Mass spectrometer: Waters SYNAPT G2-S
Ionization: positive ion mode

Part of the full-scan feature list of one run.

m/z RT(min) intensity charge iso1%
101.941 4.28 3.4e2 - -
193.917 4.28 2.6e2 - -
431.136 4.34 8.5e2 - -
179.918 4.34 3.8e2 - -
289.139 4.34 3.2e2 - -
355.173 4.40 2.1e3 - -
215.128 4.40 1.7e3 - -
223.908 4.40 7.5e2 - -
287.103 4.40 5.9e2 - -
131.951 4.40 5.6e2 - -
124.956 4.40 5.2e2 - -
169.059 4.48 2.5e3 - -
409.184 4.48 1.5e3 - -
413.142 4.48 1.3e3 - -
297.112 4.48 1.3e3 - -
229.157 4.48 1.2e3 - -
237.111 4.48 7.5e2 - -
353.161 4.48 7.1e2 - -
339.178 4.48 6.2e2 - -
201.128 4.54 2.5e3 - -
219.102 4.54 2.4e3 - -
145.102 4.54 2.4e3 - -
119.086 4.54 2.3e3 - -
205.123 4.54 2.2e3 - -
143.086 4.54 2.1e3 - -
137.133 4.54 2.1e3 - -
133.102 4.54 2.0e3 - -
132.081 4.54 2.0e3 - -
407.108 4.54 1.9e3 - -
263.068 4.54 1.8e3 - -
195.139 4.54 1.8e3 - -
183.118 4.54 1.6e3 - -
128.063 4.54 1.6e3 - -
235.096 4.54 1.5e3 - -
163.075 4.54 1.5e3 - -
109.102 4.54 1.4e3 - -
187.113 4.54 1.4e3 - -
175.113 4.54 1.3e3 - -
157.102 4.54 1.2e3 - -
179.108 4.54 1.2e3 - -
161.097 4.54 1.1e3 - -
217.086 4.54 1.1e3 - -
281.137 4.54 1.0e3 - -
181.123 4.54 1.0e3 - -
171.117 4.54 1.0e3 - -
232.997 4.54 8.7e2 - -
169.102 4.54 8.5e2 - -
217.033 4.54 8.4e2 - -
237.149 4.54 8.3e2 - -
155.086 4.54 8.1e2 - -
229.155 4.54 6.9e2 - -
294.170 4.54 6.2e2 - -
185.133 4.54 5.4e2 - -
115.039 4.54 5.3e2 - -
113.025 4.54 5.2e2 - -
203.143 4.54 5.0e2 - -
253.142 4.62 2.4e3 - -
137.060 4.62 1.8e3 - -
273.110 4.62 1.6e3 - -
453.209 4.62 1.5e3 - -
233.153 4.62 1.0e3 - -
191.941 4.62 8.8e2 - -
201.165 4.62 3.5e2 - -
221.162 4.62 2.8e2 - -
354.229 4.67 1.7e3 - -
451.157 4.67 1.3e3 - -
126.972 4.67 1.2e3 - -
387.162 4.67 1.1e3 - -
144.993 4.67 9.9e2 - -
159.957 4.67 9.6e2 - -
235.133 4.75 1.9e3 - -
415.144 4.75 7.8e2 - -
174.127 4.75 2.5e2 - -
457.204 4.81 2.2e3 - -
453.104 4.81 1.6e3 - -
407.167 4.81 1.5e3 - -
291.120 4.81 1.4e3 - -
223.170 4.81 1.2e3 - -
281.172 4.81 6.5e2 - -
152.986 4.81 3.9e2 - -
219.174 4.81 3.5e2 - -
473.239 4.87 2.5e3 - -
218.929 4.87 1.2e3 - -
356.244 4.87 1.0e3 - -
250.900 4.87 5.8e2 - -
247.892 4.87 3.9e2 - -
179.065 4.87 3.8e2 - -
199.181 4.87 3.7e2 - -
138.965 4.87 2.3e2 - -
191.143 4.95 1.4e3 - -
307.115 4.95 1.3e3 - -
236.939 4.95 1.1e3 - -
117.936 4.95 9.5e2 - -
208.944 4.95 8.6e2 - -
130.967 4.95 6.8e2 - -
165.091 5.00 2.5e3 - -
537.230 5.00 1.8e3 - -
209.939 5.00 7.3e2 - -
309.937 5.00 3.7e2 - -
332.094 5.00 2.8e2 - -
135.993 5.00 2.7e2 - -
278.105 5.00 2.2e2 - -
150.914 5.00 1.7e2 - -
391.133 5.08 2.3e3 - -
311.149 5.08 2.2e3 - -
424.191 5.08 1.9e3 - -
149.097 5.08 1.6e3 - -
158.962 5.08 1.0e3 - -
429.236 5.08 9.1e2 - -
229.122 5.08 6.6e2 - -
168.103 5.08 6.5e2 - -
254.145 5.08 3.3e2 - -
149.907 5.08 2.6e2 - -
501.100 5.14 2.4e3 - -
371.222 5.14 2.1e3 - -
289.104 5.14 2.1e3 - -
251.164 5.14 1.7e3 - -
298.050 5.14 1.6e3 - -
345.179 5.14 1.3e3 - -
112.957 5.14 1.0e3 - -
263.128 5.14 9.2e2 - -
245.117 5.14 8.8e2 - -
181.074 5.14 6.5e2 - -
311.086 5.14 6.0e2 - -
181.933 5.14 5.2e2 - -
193.918 5.14 4.0e2 - -
187.126 5.14 3.4e2 - -
236.167 5.14 3.0e2 - -
357.843 5.14 2.2e2 - -
191.933 5.14 2.0e2 - -
421.146 5.22 1.7e3 - -
325.068 5.22 1.5e3 - -
385.146 5.22 1.3e3 - -
245.894 5.22 7.5e2 - -
471.222 5.22 7.4e2 - -
177.055 5.22 5.6e2 - -
209.928 5.22 4.6e2 - -
453.214 5.22 4.4e2 - -
145.930 5.22 3.2e2 - -
245.164 5.22 2.7e2 - -
268.911 5.27 1.5e3 - -
192.923 5.27 5.6e2 - -
207.111 5.27 4.7e2 - -
263.091 5.27 3.7e2 - -
193.133 5.27 3.7e2 - -
190.934 5.33 2.1e3 - -
125.987 5.33 1.2e3 - -
463.156 5.33 1.2e3 - -
167.918 5.33 8.6e2 - -
114.972 5.33 6.9e2 - -
237.935 5.33 4.4e2 - -
285.881 5.33 2.4e2 - -
235.169 5.41 2.3e3 - -
217.159 5.41 1.5e3 - -
151.923 5.41 1.1e3 - -
411.202 5.41 7.3e2 - -
286.920 5.41 6.4e2 - -
184.886 5.41 6.3e2 - -
196.912 5.41 4.4e2 - -
149.024 5.41 4.2e2 - -
239.164 5.41 2.0e2 - -
239.060 5.47 1.5e3 - -
214.919 5.47 4.5e2 - -
227.884 5.47 2.3e2 - -
407.130 5.55 2.2e3 - -
133.065 5.55 1.5e3 - -
124.087 5.55 4.3e2 - -
316.212 5.60 9.1e2 - -
455.180 5.60 8.9e2 - -
403.138 5.60 3.7e2 - -
110.976 5.60 3.2e2 - -
222.960 5.60 2.0e2 - -
163.076 5.68 2.1e3 - -
363.144 5.68 2.0e3 - -
195.102 5.68 1.9e3 - -
245.078 5.68 1.6e3 - -
401.178 5.68 1.5e3 - -
370.223 5.68 1.5e3 - -
399.162 5.74 1.3e3 - -
141.959 5.74 9.9e2 - -
142.967 5.74 9.6e2 - -
410.152 5.74 7.6e2 - -
425.142 5.80 1.6e3 - -
345.188 5.80 1.3e3 - -
231.101 5.88 2.0e3 - -
221.117 5.88 1.9e3 - -
239.091 5.88 1.0e3 - -
409.184 5.94 2.0e3 - -
149.061 5.94 1.3e3 - -
185.116 5.94 4.9e2 - -
156.043 5.94 4.3e2 - -
236.169 6.02 1.4e3 - -
239.179 6.02 1.2e3 - -
205.086 6.02 1.1e3 - -
499.215 6.08 2.4e3 - -
187.112 6.08 1.9e3 - -
533.236 6.08 1.5e3 - -
183.117 6.08 9.7e2 - -
327.167 6.08 9.2e2 - -
411.198 6.16 2.0e3 - -
